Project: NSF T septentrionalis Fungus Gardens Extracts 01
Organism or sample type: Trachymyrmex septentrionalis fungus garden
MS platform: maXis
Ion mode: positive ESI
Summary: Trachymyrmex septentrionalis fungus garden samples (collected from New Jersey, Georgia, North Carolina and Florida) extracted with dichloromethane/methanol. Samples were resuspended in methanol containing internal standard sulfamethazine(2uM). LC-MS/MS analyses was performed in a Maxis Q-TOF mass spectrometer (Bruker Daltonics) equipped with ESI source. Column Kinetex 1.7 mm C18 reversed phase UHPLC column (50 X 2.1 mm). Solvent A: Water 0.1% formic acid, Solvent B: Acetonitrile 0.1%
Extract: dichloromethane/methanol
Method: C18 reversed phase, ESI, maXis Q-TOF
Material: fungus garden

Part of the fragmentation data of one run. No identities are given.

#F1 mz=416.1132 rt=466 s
167.9931 = 1.00, 168.9956 = 0.19, 169.9894 = 0.19, 216.0967 = 0.16, 228.0888 = 0.16, 229.1014 = 0.23, 230.1055 = 0.10, 231.1165 = 0.29, 247.1093 = 0.13, 248.1158 = 0.09, 265.1541 = 0.22, 266.1609 = 0.08, 309.1394 = 0.08, 414.4063 = 0.10

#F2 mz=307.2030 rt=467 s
167.9892 = 0.29, 187.1411 = 0.16, 188.1558 = 0.15, 205.1900 = 0.18, 225.1703 = 0.24, 243.2105 = 0.14, 247.2517 = 0.18, 257.2237 = 0.34, 259.2291 = 0.23, 263.0868 = 0.23, 293.1741 = 0.25, 305.1559 = 0.24, 305.2287 = 0.16, 307.2009 = 1.00

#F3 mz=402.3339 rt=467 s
167.9979 = 0.11, 192.0958 = 0.53, 195.1171 = 0.08, 207.1166 = 0.43, 208.1218 = 0.09, 234.1184 = 0.08, 235.1144 = 0.22, 255.2283 = 0.07, 280.1413 = 0.08, 383.2444 = 0.09, 399.2944 = 0.07, 400.3141 = 0.52, 400.3904 = 0.17, 402.3323 = 1.00

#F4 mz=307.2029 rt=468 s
166.9844 = 0.16, 175.1176 = 0.14, 180.0966 = 0.17, 189.1660 = 0.19, 197.0793 = 0.25, 201.1640 = 0.19, 224.1979 = 0.15, 225.1773 = 0.17, 228.1561 = 0.16, 251.1445 = 0.16, 271.1020 = 0.16, 276.1783 = 0.23, 293.1823 = 0.21, 307.2064 = 1.00

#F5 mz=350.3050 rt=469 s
192.1010 = 0.26, 202.0795 = 0.22, 206.1066 = 0.32, 218.1074 = 0.65, 229.1001 = 0.22, 230.1094 = 0.24, 233.1315 = 0.65, 235.1515 = 0.31, 238.0606 = 0.23, 280.2670 = 0.30, 299.2689 = 0.53, 322.1855 = 0.22, 348.2624 = 0.40, 350.3027 = 1.00

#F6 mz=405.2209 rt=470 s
167.9951 = 0.06, 220.0846 = 0.05, 231.1170 = 0.06, 249.1269 = 1.00, 250.1295 = 0.20, 267.2103 = 0.06, 280.1396 = 0.11, 327.1732 = 1.00, 328.1753 = 0.20, 357.1838 = 0.10, 358.1800 = 0.11, 387.2618 = 0.06, 402.3279 = 0.09, 402.4301 = 0.05

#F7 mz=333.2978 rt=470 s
175.0598 = 0.57, 191.0873 = 0.73, 203.0865 = 0.69, 203.1842 = 0.56, 204.0969 = 0.53, 206.1116 = 0.61, 207.0302 = 0.59, 214.0681 = 0.61, 215.1536 = 0.51, 219.0715 = 0.59, 228.1799 = 0.66, 231.1197 = 1.00, 261.1519 = 0.57, 313.2060 = 0.53

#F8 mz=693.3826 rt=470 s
299.2576 = 0.02, 311.2626 = 0.03, 311.2971 = 0.04, 355.2804 = 0.03, 378.3019 = 0.03, 395.3264 = 0.04, 402.3328 = 0.03, 404.3553 = 0.03, 549.4859 = 0.08, 550.4884 = 0.04, 551.4932 = 0.02, 575.3933 = 0.02, 635.4086 = 0.06, 693.3819 = 1.00

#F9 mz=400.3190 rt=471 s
183.1169 = 0.16, 187.1146 = 0.08, 202.0752 = 0.07, 239.1758 = 0.07, 255.2076 = 0.09, 273.2219 = 0.08, 279.1422 = 0.12, 357.1489 = 0.09, 357.1799 = 0.08, 377.2077 = 0.08, 397.3644 = 0.16, 398.2681 = 0.09, 398.3763 = 0.51, 400.3154 = 1.00

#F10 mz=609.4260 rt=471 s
304.1956 = 0.04, 307.2021 = 1.00, 308.2073 = 0.20, 311.2571 = 0.04, 325.2129 = 0.05, 325.2563 = 0.07, 327.2346 = 0.04, 489.3549 = 0.05, 549.3735 = 0.09

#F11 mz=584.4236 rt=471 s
243.1754 = 0.11, 266.1933 = 0.05, 282.2795 = 0.05, 285.2216 = 0.11, 286.2249 = 0.05, 301.1563 = 0.05, 307.2026 = 0.11, 348.2672 = 1.00, 349.2719 = 0.33, 582.3715 = 0.05

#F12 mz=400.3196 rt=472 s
183.0813 = 0.11, 195.1124 = 0.11, 210.0957 = 0.11, 231.1148 = 0.14, 239.1794 = 0.22, 245.2248 = 0.16, 255.2112 = 0.18, 256.2105 = 0.16, 267.2145 = 0.11, 274.2224 = 0.13, 303.2272 = 0.39, 398.2552 = 0.13, 398.3748 = 1.00, 400.3163 = 0.88

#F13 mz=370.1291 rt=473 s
167.9922 = 1.00, 169.0001 = 0.24, 185.1379 = 0.14, 193.1187 = 0.14, 196.1605 = 0.11, 198.1335 = 0.14, 203.0846 = 0.12, 212.1167 = 0.12, 229.1070 = 0.12, 253.0994 = 0.21, 283.2599 = 0.24, 284.2685 = 0.11, 352.1225 = 0.91, 370.1251 = 0.13

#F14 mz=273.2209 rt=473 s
171.1159 = 0.38, 184.1218 = 0.29, 187.1471 = 0.21, 189.1261 = 0.30, 197.1327 = 0.54, 199.1487 = 0.41, 205.1605 = 0.40, 215.1778 = 0.20, 218.1608 = 0.23, 229.1640 = 0.48, 255.2136 = 0.48, 256.2101 = 0.24, 257.1303 = 0.20, 273.2228 = 1.00

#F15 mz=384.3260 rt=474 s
184.1253 = 0.06, 217.1875 = 0.07, 219.1112 = 0.06, 240.2337 = 0.06, 241.1688 = 0.06, 247.2419 = 0.11, 259.2415 = 0.06, 265.2511 = 0.14, 282.2745 = 0.17, 283.2864 = 0.11, 304.3017 = 0.07, 364.3565 = 1.00, 365.3593 = 0.49, 382.3470 = 0.25

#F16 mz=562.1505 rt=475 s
217.0981 = 0.08, 229.0966 = 0.08, 231.0759 = 0.07, 247.1120 = 0.54, 256.2661 = 0.10, 257.2635 = 0.05, 276.1081 = 0.07, 283.2618 = 0.05, 307.2014 = 1.00, 308.2023 = 0.16, 359.1413 = 0.05, 377.1504 = 0.10, 395.1632 = 0.06, 478.2444 = 0.07

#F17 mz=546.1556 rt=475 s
215.0952 = 0.18, 216.0946 = 0.28, 218.1101 = 0.18, 229.0988 = 1.00, 230.1028 = 0.61, 231.1176 = 1.00, 245.0976 = 0.29, 256.2613 = 0.44, 257.2657 = 0.21, 300.2665 = 0.29, 311.1905 = 0.29, 328.2631 = 0.89, 344.1484 = 0.33, 346.2789 = 0.58

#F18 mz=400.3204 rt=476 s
183.1170 = 0.52, 197.1336 = 0.31, 215.1401 = 0.63, 215.1808 = 0.13, 235.1362 = 0.12, 239.1768 = 0.19, 257.1898 = 0.59, 258.1959 = 0.17, 284.1617 = 0.42, 285.2216 = 0.12, 370.1246 = 0.13, 398.2708 = 0.27, 398.3777 = 1.00, 400.3158 = 0.73

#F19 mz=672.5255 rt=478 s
178.1144 = 0.48, 221.1394 = 0.65, 239.1493 = 0.30, 282.2467 = 0.35, 283.1701 = 0.36, 309.1865 = 0.41, 344.1742 = 0.31, 371.2257 = 0.30, 373.2585 = 0.32, 415.2490 = 0.34, 416.3312 = 0.34, 459.2754 = 1.00, 535.4744 = 0.37, 644.3533 = 0.32

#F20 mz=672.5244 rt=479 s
223.1555 = 0.49, 229.0949 = 0.70, 247.1275 = 0.75, 307.2098 = 0.75, 309.2787 = 0.47, 311.2940 = 0.55, 329.2505 = 0.50, 347.1923 = 0.50, 349.2762 = 0.78, 351.2675 = 0.61, 459.2821 = 1.00, 460.2841 = 0.64, 651.3153 = 0.47, 669.4005 = 0.96

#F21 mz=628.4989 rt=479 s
177.1157 = 0.27, 199.1098 = 0.33, 205.1034 = 0.41, 222.1392 = 0.32, 249.0865 = 0.28, 256.2611 = 0.33, 265.1577 = 0.32, 283.1726 = 0.50, 301.2141 = 0.28, 305.2495 = 0.34, 346.1195 = 0.32, 349.2757 = 0.33, 371.2270 = 1.00, 415.2477 = 0.98

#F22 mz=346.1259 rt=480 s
180.0815 = 0.25, 180.1041 = 0.09, 202.0842 = 0.08, 203.0933 = 0.10, 228.0488 = 0.13, 229.1040 = 0.16, 230.1023 = 0.11, 231.1178 = 0.21, 232.1253 = 0.10, 264.1950 = 0.08, 317.1275 = 0.10, 343.3179 = 0.08, 344.3336 = 0.10, 346.1256 = 1.00

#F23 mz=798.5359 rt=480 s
209.0976 = 0.25, 211.1126 = 0.31, 219.1762 = 0.64, 233.1876 = 0.13, 237.1287 = 0.74, 255.1374 = 0.52, 277.2157 = 0.50, 299.1671 = 0.19, 321.2293 = 0.18, 323.2396 = 0.20, 324.2390 = 0.13, 367.2609 = 0.61, 368.2684 = 0.17, 798.5370 = 1.00

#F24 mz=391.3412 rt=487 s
195.1211 = 0.42, 196.1236 = 0.21, 208.1085 = 0.19, 222.1333 = 0.17, 223.1346 = 1.00, 224.1378 = 0.25, 230.1568 = 0.24, 265.2317 = 0.22, 308.1898 = 0.21, 309.2025 = 0.16, 388.3943 = 0.16, 389.1238 = 0.18, 389.3433 = 0.16, 389.3806 = 0.29

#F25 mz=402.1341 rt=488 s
205.1583 = 0.17, 234.0419 = 0.14, 235.1337 = 0.39, 236.0549 = 0.14, 246.1295 = 0.16, 281.0323 = 0.13, 284.0549 = 1.00, 285.0521 = 0.18, 305.2461 = 0.15, 383.2247 = 0.16, 399.3810 = 0.21, 400.2803 = 0.16, 400.3188 = 0.29, 400.3909 = 0.43

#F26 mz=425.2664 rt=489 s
223.1122 = 0.18, 224.1118 = 0.06, 225.1275 = 0.15, 226.1327 = 0.07, 251.1430 = 1.00, 252.1462 = 0.28, 286.0465 = 0.07, 301.1584 = 0.25, 302.1653 = 0.07, 324.2921 = 0.07, 329.1913 = 0.32, 422.3800 = 0.17, 423.2690 = 0.14, 423.3801 = 0.15

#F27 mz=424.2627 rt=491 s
187.1143 = 0.05, 223.0464 = 0.14, 223.1095 = 0.24, 224.1168 = 0.07, 225.1261 = 0.14, 251.1428 = 1.00, 252.1451 = 0.18, 253.1503 = 0.06, 256.0244 = 0.12, 258.0217 = 0.09, 301.1611 = 0.16, 302.1640 = 0.09, 329.1896 = 0.13, 422.3805 = 0.43

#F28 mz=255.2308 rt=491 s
171.1110 = 0.34, 173.1263 = 0.39, 175.1110 = 0.10, 181.1649 = 0.35, 184.1219 = 0.28, 186.1371 = 1.00, 187.1461 = 0.25, 197.0612 = 0.26, 197.1328 = 0.27, 203.1837 = 0.43, 223.0419 = 0.21, 229.1946 = 0.40, 242.1087 = 0.16

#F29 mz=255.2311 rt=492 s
171.1195 = 0.65, 176.1201 = 0.47, 182.0996 = 0.69, 185.1359 = 0.47, 185.1904 = 0.56, 187.1477 = 0.99, 194.0914 = 0.52, 199.1488 = 1.00, 200.1581 = 0.97, 201.1661 = 0.99, 202.0639 = 0.57, 206.1028 = 0.60, 212.1394 = 0.69, 212.1593 = 0.54

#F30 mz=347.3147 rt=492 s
181.1208 = 0.13, 187.1476 = 0.34, 203.0900 = 0.14, 205.0951 = 0.16, 217.0996 = 0.27, 219.1747 = 0.20, 220.1792 = 0.16, 229.0953 = 0.21, 245.1344 = 0.12, 259.2428 = 1.00, 260.1595 = 0.12, 260.2560 = 0.28, 272.1412 = 0.17, 304.2697 = 0.19

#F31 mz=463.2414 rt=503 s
191.1423 = 0.40, 216.0940 = 0.43, 218.0957 = 0.15, 229.0986 = 0.30, 231.1165 = 1.00, 232.1169 = 0.15, 239.1451 = 0.53, 241.1934 = 0.15, 292.0899 = 0.16, 293.0863 = 0.14, 343.1455 = 0.14, 380.1987 = 0.22, 460.3969 = 0.33, 461.3985 = 0.35

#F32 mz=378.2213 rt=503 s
182.0960 = 0.12, 199.0287 = 0.03, 200.1526 = 0.04, 217.1020 = 0.03, 218.1020 = 0.03, 229.1012 = 0.03, 260.1071 = 0.03, 327.3005 = 0.02, 329.3224 = 0.02, 349.1984 = 0.03, 363.3429 = 0.03, 375.2698 = 0.05, 376.2818 = 0.13, 378.2221 = 1.00

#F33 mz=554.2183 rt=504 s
191.1430 = 1.00, 308.3012 = 0.13, 364.0863 = 0.27, 365.0883 = 0.12, 387.2368 = 0.15, 404.1054 = 0.14, 431.3466 = 0.23, 491.3322 = 0.13, 491.3749 = 0.27, 492.3727 = 0.21, 551.3758 = 0.15, 552.3907 = 0.29, 552.4456 = 0.13, 554.2125 = 0.55

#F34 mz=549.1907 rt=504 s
167.9913 = 0.37, 184.0430 = 0.30, 228.0690 = 0.65, 229.0689 = 0.13, 377.0424 = 0.36, 378.0480 = 0.14, 384.3277 = 0.15, 395.0529 = 1.00, 396.0552 = 0.48, 397.0565 = 0.13, 431.3528 = 0.13, 489.3490 = 0.19, 491.3704 = 0.41, 492.3682 = 0.15

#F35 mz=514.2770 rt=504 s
184.0789 = 1.00, 193.1016 = 0.07, 204.1397 = 0.10, 205.0995 = 0.07, 231.1227 = 0.08, 298.0913 = 0.11, 344.1978 = 0.07, 368.2061 = 0.09, 396.1956 = 0.13, 439.1362 = 0.06, 511.3871 = 0.07, 512.2599 = 0.13, 512.3185 = 0.09, 514.2699 = 0.18

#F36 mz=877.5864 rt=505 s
309.2806 = 0.05, 310.2829 = 0.03, 311.2851 = 0.04, 381.2938 = 0.02, 406.3048 = 0.02, 422.3042 = 0.02, 430.2758 = 0.01, 478.2585 = 0.02, 491.3660 = 0.01, 499.3051 = 0.01, 571.1650 = 0.05, 572.1851 = 0.03, 819.4589 = 0.02, 877.5839 = 1.00

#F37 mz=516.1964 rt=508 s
255.2118 = 0.05, 365.1868 = 1.00, 366.1917 = 0.25, 516.1954 = 0.84

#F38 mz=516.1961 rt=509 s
167.9915 = 0.07, 173.1331 = 0.06, 255.2088 = 0.05, 281.1873 = 0.06, 365.1870 = 1.00, 366.1900 = 0.26, 398.1182 = 0.04, 418.2177 = 0.08, 514.4417 = 0.05, 516.1956 = 0.93

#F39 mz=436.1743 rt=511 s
167.9945 = 0.48, 185.1312 = 0.30, 223.1127 = 0.13, 232.0237 = 0.11, 254.0661 = 0.12, 283.2622 = 0.10, 301.1595 = 0.13, 332.1106 = 0.60, 358.1251 = 0.66, 418.1644 = 1.00, 419.1689 = 0.38, 420.1666 = 0.13, 434.3741 = 0.13, 436.1738 = 0.72

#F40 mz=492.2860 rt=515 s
365.1878 = 1.00, 366.1875 = 0.25, 476.2355 = 0.11, 492.2823 = 0.61

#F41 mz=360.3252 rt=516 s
165.0758 = 0.13, 182.1575 = 0.25, 183.1173 = 0.17, 196.1701 = 0.13, 209.1724 = 0.18, 210.1831 = 0.17, 218.1974 = 0.23, 243.2110 = 0.47, 257.0222 = 0.21, 262.1477 = 0.14, 315.1212 = 0.13, 358.1314 = 0.41, 358.3083 = 1.00, 360.3235 = 0.98

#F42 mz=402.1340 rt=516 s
167.9943 = 0.15, 177.1648 = 0.09, 178.0769 = 0.15, 187.1462 = 0.08, 193.0990 = 0.31, 217.1049 = 0.07, 230.1047 = 0.09, 250.0669 = 0.21, 258.1849 = 0.08, 284.0546 = 1.00, 285.0606 = 0.36, 399.2657 = 0.22, 400.2704 = 0.25, 400.3925 = 0.24

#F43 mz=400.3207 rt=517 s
167.9912 = 0.64, 197.1284 = 0.40, 203.0858 = 0.41, 215.0884 = 0.44, 216.0945 = 0.43, 218.1058 = 0.58, 231.1149 = 0.39, 233.1905 = 0.48, 260.0186 = 0.89, 284.0562 = 1.00, 398.2485 = 0.87, 398.2947 = 0.51, 398.3350 = 0.39, 398.3773 = 0.95

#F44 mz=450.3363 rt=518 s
167.9932 = 0.74, 183.1161 = 0.22, 199.1497 = 0.24, 221.1295 = 0.19, 231.1182 = 0.21, 234.1247 = 0.59, 239.1803 = 0.40, 265.1893 = 0.19, 368.3572 = 0.31, 369.3548 = 0.34, 430.1676 = 0.75, 432.1711 = 0.35, 448.3887 = 1.00, 450.3373 = 0.21

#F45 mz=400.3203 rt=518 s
167.9978 = 0.29, 191.1407 = 0.29, 193.1201 = 0.68, 215.0808 = 0.42, 221.1495 = 0.29, 223.1562 = 0.31, 232.1160 = 0.29, 234.1378 = 0.37, 249.1836 = 0.80, 260.0190 = 1.00, 351.3127 = 0.43, 398.2557 = 0.46, 398.2921 = 0.36, 398.3799 = 0.69

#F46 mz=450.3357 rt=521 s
167.9947 = 0.37, 183.1197 = 0.19, 193.1009 = 0.42, 199.1471 = 0.73, 215.1411 = 0.46, 257.1922 = 0.39, 281.1897 = 0.25, 311.2953 = 0.45, 312.2958 = 0.30, 368.3485 = 0.48, 369.3564 = 0.19, 430.1709 = 0.31, 432.1839 = 0.34, 448.3904 = 1.00

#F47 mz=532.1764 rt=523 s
167.9920 = 1.00, 168.9962 = 0.09, 215.0803 = 0.13, 216.0919 = 0.10, 217.0966 = 0.13, 220.2052 = 0.09, 230.1079 = 0.09, 231.1190 = 0.40, 232.1195 = 0.12, 295.2114 = 0.12, 529.3471 = 0.10, 529.4012 = 0.25, 530.3288 = 0.11, 530.3781 = 0.11

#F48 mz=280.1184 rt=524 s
167.9921 = 1.00, 168.8565 = 0.14, 168.9974 = 0.70, 169.9873 = 0.18, 191.0303 = 0.11, 215.0908 = 0.25, 224.1278 = 0.17, 250.0776 = 0.12, 266.1308 = 0.18

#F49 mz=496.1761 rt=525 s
167.9923 = 0.04, 260.0208 = 0.06, 300.0495 = 0.15, 315.1734 = 0.15, 378.0974 = 0.97, 379.1004 = 0.24, 380.0971 = 0.09, 418.1284 = 0.23, 419.1324 = 0.07, 494.2834 = 0.05, 496.1758 = 1.00

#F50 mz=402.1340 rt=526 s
201.1621 = 0.10, 210.2181 = 0.09, 236.0568 = 0.06, 250.0730 = 0.16, 276.2336 = 0.12, 284.0553 = 1.00, 285.0597 = 0.19, 286.0484 = 0.10, 346.1342 = 0.14, 351.3052 = 0.13, 399.2690 = 0.12, 399.3728 = 0.06, 400.2993 = 0.10, 400.3897 = 0.25

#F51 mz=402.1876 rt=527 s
179.0876 = 0.09, 181.1036 = 0.05, 209.1331 = 0.40, 210.1348 = 0.04, 223.1435 = 0.07, 228.0484 = 0.05, 268.0808 = 0.08, 346.1252 = 1.00, 347.1287 = 0.25, 348.1246 = 0.08, 400.2781 = 0.06, 400.3500 = 0.04, 400.3911 = 0.05, 402.1885 = 0.57

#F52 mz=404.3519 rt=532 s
229.1971 = 0.34, 230.1121 = 0.22, 235.1481 = 0.31, 236.0571 = 0.31, 236.1656 = 0.28, 269.2313 = 0.27, 271.2404 = 0.27, 334.3079 = 0.26, 352.3108 = 0.27, 353.3142 = 0.25, 374.2795 = 0.23, 386.2525 = 0.36, 401.2841 = 0.44, 402.2914 = 1.00

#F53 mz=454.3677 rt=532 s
169.9877 = 0.09, 197.1296 = 0.13, 209.0963 = 0.17, 234.1248 = 0.16, 235.1324 = 0.09, 236.1464 = 0.15, 257.1894 = 0.18, 267.2204 = 0.09, 310.3112 = 0.25, 385.3266 = 0.09, 434.1810 = 0.13, 451.4139 = 0.20, 452.4236 = 1.00, 454.3674 = 0.13

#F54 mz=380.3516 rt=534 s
173.1358 = 0.33, 175.1512 = 0.43, 183.1159 = 0.38, 203.1753 = 0.41, 221.2241 = 0.50, 222.2283 = 0.35, 245.2248 = 1.00, 263.2354 = 0.69, 281.2474 = 0.46, 298.1262 = 0.55, 329.3281 = 0.65, 377.2813 = 0.46, 378.2931 = 0.74, 380.3486 = 0.37

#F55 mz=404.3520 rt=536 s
197.1330 = 0.43, 201.0887 = 0.26, 229.0941 = 0.26, 263.1753 = 0.26, 268.2169 = 0.38, 283.2425 = 0.47, 309.0768 = 0.27, 310.0848 = 0.30, 310.3054 = 0.32, 324.2246 = 0.26, 334.3172 = 0.31, 402.2921 = 1.00, 402.3347 = 0.57, 402.4286 = 0.33

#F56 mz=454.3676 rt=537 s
171.1166 = 0.12, 198.1309 = 0.10, 199.1451 = 0.15, 239.1753 = 0.14, 257.1943 = 0.24, 289.1823 = 0.10, 291.1994 = 0.18, 298.3071 = 0.11, 362.3707 = 0.11, 384.3276 = 0.18, 434.1744 = 0.13, 451.4140 = 0.17, 452.3396 = 0.11, 452.4225 = 1.00

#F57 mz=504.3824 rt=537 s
193.0980 = 0.32, 213.1651 = 0.41, 215.1461 = 0.21, 219.1117 = 0.38, 239.1758 = 0.22, 251.0468 = 0.42, 257.1901 = 1.00, 316.0789 = 0.21, 485.2185 = 0.22, 501.4195 = 0.26, 502.3560 = 0.30, 502.3761 = 0.27, 502.4358 = 0.24, 504.3824 = 0.52

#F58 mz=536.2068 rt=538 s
167.9928 = 0.15, 181.1007 = 0.20, 216.0854 = 0.16, 223.1465 = 0.16, 231.1179 = 0.53, 232.1221 = 0.47, 284.0546 = 1.00, 285.0593 = 0.34, 286.0581 = 0.17, 310.3114 = 0.15, 362.3417 = 0.52, 423.1903 = 0.16, 451.3758 = 0.15, 533.3899 = 0.20

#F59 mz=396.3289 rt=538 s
182.1545 = 0.21, 196.1689 = 0.12, 210.1795 = 0.10, 245.2270 = 0.17, 255.1321 = 0.11, 263.2357 = 0.19, 266.2535 = 0.12, 280.2641 = 0.18, 297.2265 = 0.20, 298.2272 = 0.14, 362.3414 = 1.00, 363.3508 = 0.37, 394.3225 = 0.31, 396.3275 = 0.18

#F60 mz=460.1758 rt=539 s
189.1283 = 0.26, 237.1273 = 1.00, 238.1300 = 0.14, 356.1129 = 0.05, 404.1118 = 0.54, 405.1167 = 0.14, 460.1770 = 0.11

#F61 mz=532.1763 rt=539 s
167.9946 = 0.10, 215.0842 = 0.14, 216.0914 = 0.25, 217.0986 = 0.13, 229.1011 = 0.06, 231.1164 = 1.00, 232.1200 = 0.16, 282.0414 = 0.25, 514.1625 = 0.07

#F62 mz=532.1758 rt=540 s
167.9933 = 0.20, 169.9906 = 0.05, 215.0848 = 0.10, 216.0924 = 0.22, 229.0985 = 0.12, 230.1013 = 0.07, 231.1164 = 1.00, 232.1190 = 0.10, 282.0411 = 0.15, 362.3399 = 0.07, 363.3429 = 0.05, 514.1795 = 0.04, 530.3671 = 0.04, 530.4688 = 0.05

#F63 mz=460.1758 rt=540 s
189.1279 = 0.38, 195.0785 = 0.10, 237.1281 = 1.00, 238.1313 = 0.17, 291.1985 = 0.11, 295.2278 = 0.08, 343.1468 = 0.08, 378.1863 = 0.11, 404.1149 = 0.62, 405.1191 = 0.09, 406.1042 = 0.09, 458.3777 = 0.09, 458.4757 = 0.11, 460.1795 = 0.14

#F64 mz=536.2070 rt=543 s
193.0995 = 0.11, 205.1016 = 0.07, 219.1154 = 0.05, 284.0561 = 1.00, 285.0596 = 0.19, 286.0516 = 0.09, 362.3448 = 0.11, 534.3950 = 0.06

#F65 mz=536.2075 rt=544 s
167.9946 = 0.24, 193.1020 = 0.15, 205.1008 = 0.20, 219.1110 = 0.10, 231.1195 = 0.14, 233.1290 = 0.14, 280.2583 = 0.14, 282.0382 = 0.11, 284.0550 = 1.00, 285.0588 = 0.16, 349.1952 = 0.12, 362.3448 = 0.22, 364.3596 = 0.13, 534.3467 = 0.15

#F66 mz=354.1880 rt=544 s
169.9949 = 0.02, 179.0856 = 0.02, 199.9655 = 0.04, 228.0480 = 0.41, 229.0499 = 0.07, 268.0803 = 0.02, 269.0849 = 0.02, 270.0911 = 0.03, 352.3035 = 0.02, 354.1887 = 1.00

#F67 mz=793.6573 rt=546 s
256.2649 = 0.07, 338.3397 = 0.25, 386.3405 = 0.55, 387.3439 = 0.14, 405.3184 = 0.12, 408.3213 = 1.00, 409.3268 = 0.22, 426.3329 = 0.24, 427.3398 = 0.08, 453.3278 = 0.08, 454.3237 = 0.08, 455.3299 = 0.13, 456.3368 = 0.06, 791.4915 = 0.21

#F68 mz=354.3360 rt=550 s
184.1755 = 0.06, 185.1723 = 0.04, 199.9668 = 0.31, 200.9651 = 0.06, 201.9590 = 0.05, 226.2160 = 0.09, 228.0445 = 0.05, 230.0446 = 0.05, 268.2573 = 0.04, 269.2676 = 0.11, 270.1872 = 0.16, 270.2737 = 0.07, 352.3586 = 0.33, 354.3340 = 1.00

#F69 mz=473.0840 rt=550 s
167.9933 = 1.00, 179.9936 = 0.25, 248.1386 = 0.24, 262.1570 = 0.23, 278.1018 = 0.19, 306.0985 = 0.85, 307.1017 = 0.17, 308.2863 = 0.16, 309.2408 = 0.16, 386.3356 = 0.20, 470.3783 = 0.24, 470.4691 = 0.14, 471.3879 = 0.26, 471.4657 = 0.17

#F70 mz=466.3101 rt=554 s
293.1881 = 1.00, 294.1927 = 0.19, 362.3356 = 0.06, 364.3538 = 0.05, 371.2337 = 0.17, 433.2484 = 0.05, 463.4043 = 0.05, 464.4253 = 0.30

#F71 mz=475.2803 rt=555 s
167.9933 = 0.05, 308.2939 = 1.00, 309.2982 = 0.12

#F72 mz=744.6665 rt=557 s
364.3554 = 0.16, 379.3020 = 0.26, 380.3055 = 0.14, 381.3177 = 1.00, 382.3191 = 0.32, 383.3331 = 0.49, 384.3321 = 0.15, 386.3400 = 0.22

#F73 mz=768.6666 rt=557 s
364.3589 = 0.12, 393.2966 = 0.05, 400.3624 = 0.04, 401.2862 = 0.05, 401.3600 = 0.06, 403.3025 = 0.60, 404.3060 = 0.22, 405.3180 = 1.00, 406.3204 = 0.31, 407.3335 = 0.55, 408.3385 = 0.13

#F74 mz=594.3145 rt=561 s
231.1219 = 0.01, 234.1049 = 0.01, 243.1204 = 0.01, 245.1231 = 0.01, 284.2931 = 0.09, 285.2997 = 0.01, 312.3266 = 0.15, 313.3259 = 0.02, 362.3408 = 0.02, 378.2279 = 0.01, 434.2885 = 0.01, 531.3557 = 0.01, 592.4344 = 0.01, 594.3154 = 1.00

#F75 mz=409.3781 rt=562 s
179.1702 = 0.08, 182.1902 = 0.08, 196.2073 = 0.10, 230.1472 = 0.08, 238.2523 = 0.59, 259.2375 = 0.12, 284.2953 = 0.53, 301.2877 = 0.08, 312.3186 = 0.10, 313.2501 = 0.11, 357.3532 = 0.14, 364.3562 = 0.09, 407.3359 = 1.00, 407.3947 = 0.08

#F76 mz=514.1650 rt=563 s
167.9920 = 0.07, 215.0856 = 0.11, 216.0938 = 0.33, 217.0978 = 0.12, 229.1024 = 0.11, 230.1051 = 0.05, 231.1163 = 1.00, 232.1210 = 0.28, 282.0419 = 0.19, 347.2573 = 0.04, 512.4219 = 0.09

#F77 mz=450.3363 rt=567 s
211.1469 = 0.01, 263.1863 = 0.01, 273.2546 = 0.01, 282.2755 = 0.03, 322.2718 = 0.01, 338.3383 = 0.02, 368.1979 = 0.02, 368.2587 = 0.18, 369.2609 = 0.07, 370.2229 = 0.02, 448.3073 = 0.01, 448.3525 = 0.02, 448.3931 = 0.03, 450.3363 = 1.00

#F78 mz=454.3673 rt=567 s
197.1334 = 0.11, 198.1873 = 0.43, 199.2003 = 0.14, 208.2003 = 0.12, 216.1720 = 0.11, 282.2925 = 0.34, 316.2638 = 0.11, 378.3104 = 0.11, 415.2975 = 0.15, 451.3369 = 0.51, 451.4031 = 0.33, 452.2912 = 0.25, 452.3651 = 0.14, 452.4264 = 1.00

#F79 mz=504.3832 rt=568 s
199.9596 = 0.07, 251.0472 = 1.00, 252.0543 = 0.21, 336.3229 = 0.13, 337.2790 = 0.13, 359.3332 = 0.08, 362.3394 = 0.06, 377.1840 = 0.14, 378.1867 = 0.06, 389.2449 = 0.06, 501.3996 = 0.07, 501.4376 = 0.10, 502.3944 = 0.07, 502.4422 = 0.26

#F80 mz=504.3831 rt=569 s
219.2098 = 0.08, 221.0714 = 0.06, 243.2156 = 0.06, 249.1828 = 0.11, 251.0462 = 1.00, 252.0555 = 0.14, 308.2930 = 0.06, 317.2345 = 0.06, 336.2603 = 0.06, 336.3169 = 0.06, 338.2745 = 0.07, 338.3427 = 0.08, 446.3253 = 0.06, 502.4396 = 0.24

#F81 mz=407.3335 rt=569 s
189.1614 = 0.05, 191.1770 = 0.05, 203.1787 = 0.06, 217.1919 = 0.06, 219.2107 = 0.10, 231.2093 = 0.07, 233.2304 = 0.04, 245.2292 = 0.06, 273.2582 = 0.04, 355.3333 = 0.09, 357.3522 = 0.14, 404.3862 = 0.04, 405.3161 = 0.47, 407.3328 = 1.00

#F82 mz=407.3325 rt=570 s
183.1158 = 0.05, 203.1484 = 0.04, 203.1753 = 0.04, 217.1949 = 0.05, 219.2092 = 0.06, 231.2113 = 0.04, 247.2461 = 0.06, 273.2677 = 0.04, 355.3385 = 0.06, 357.3525 = 0.14, 358.3500 = 0.05, 359.3650 = 0.05, 405.3187 = 0.48, 407.3351 = 1.00

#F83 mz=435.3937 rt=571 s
180.1734 = 0.15, 194.1896 = 0.17, 208.2108 = 0.16, 228.2305 = 0.74, 264.2654 = 0.26, 308.2912 = 0.34, 310.3087 = 0.99, 353.3180 = 0.24, 354.1886 = 0.15, 362.1973 = 0.25, 432.3605 = 0.14, 433.2743 = 0.14, 433.3468 = 1.00, 433.4508 = 0.52

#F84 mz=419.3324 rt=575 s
185.1345 = 0.09, 191.1810 = 0.06, 203.0888 = 0.05, 209.1308 = 0.05, 215.1791 = 0.04, 217.2007 = 0.05, 251.1794 = 0.11, 252.1852 = 0.08, 369.3493 = 0.11, 370.3595 = 0.05, 371.3618 = 0.05, 400.3170 = 0.04, 417.3198 = 0.23, 419.3333 = 1.00

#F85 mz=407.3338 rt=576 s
177.1603 = 0.04, 181.1221 = 0.04, 183.1225 = 0.04, 205.1926 = 0.04, 217.1962 = 0.08, 239.1768 = 0.04, 273.2551 = 0.07, 287.2706 = 0.04, 305.2301 = 0.04, 355.3349 = 0.07, 357.3503 = 0.15, 359.3676 = 0.04, 405.3178 = 0.30, 407.3319 = 1.00

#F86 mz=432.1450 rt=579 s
199.1518 = 0.18, 216.1337 = 0.17, 242.2448 = 1.00, 249.1632 = 0.20, 263.1807 = 0.23, 264.1856 = 0.25, 265.1888 = 0.43, 266.1976 = 0.24, 313.0588 = 0.23, 324.3269 = 0.44, 325.3261 = 0.19, 429.3235 = 0.49, 430.3152 = 0.35, 430.4302 = 0.23

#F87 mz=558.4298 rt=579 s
183.1156 = 0.16, 197.1344 = 0.42, 239.1781 = 0.17, 257.1900 = 0.16, 259.0568 = 0.17, 283.2594 = 0.22, 291.2083 = 0.18, 295.2066 = 1.00, 394.3136 = 0.57, 419.1699 = 0.15, 555.4263 = 0.37, 556.4232 = 0.31, 556.4808 = 0.30, 558.4355 = 0.33

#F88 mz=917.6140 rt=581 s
415.1768 = 0.77, 416.1791 = 0.23, 471.2373 = 1.00, 472.2411 = 0.14, 527.2979 = 0.95, 528.3035 = 0.29, 563.2234 = 0.29, 564.2365 = 0.13, 581.2334 = 0.32, 582.2327 = 0.12, 619.2889 = 0.27, 637.2980 = 0.14, 675.3513 = 0.20, 731.4070 = 0.19

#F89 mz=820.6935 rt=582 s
175.0162 = 0.18, 284.2931 = 0.15, 366.3725 = 1.00, 367.3743 = 0.27, 453.3143 = 0.08, 454.3234 = 0.05, 455.3316 = 0.19, 456.3353 = 0.09, 457.3484 = 0.19, 458.3496 = 0.05, 459.3635 = 0.06

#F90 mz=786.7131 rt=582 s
366.3726 = 0.07, 417.3135 = 0.04, 418.3208 = 0.05, 419.3328 = 0.63, 420.3366 = 0.22, 421.3481 = 1.00, 422.3517 = 0.28, 423.3639 = 0.33, 424.3663 = 0.08

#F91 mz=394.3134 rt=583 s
221.1414 = 0.10, 227.1764 = 0.11, 237.2237 = 0.11, 266.1382 = 0.13, 275.2751 = 0.30, 296.2006 = 0.23, 310.3051 = 0.29, 349.2894 = 0.12, 374.2770 = 0.11, 379.4166 = 0.11, 392.2904 = 0.38, 392.3310 = 0.15, 392.3888 = 1.00, 394.3131 = 0.20
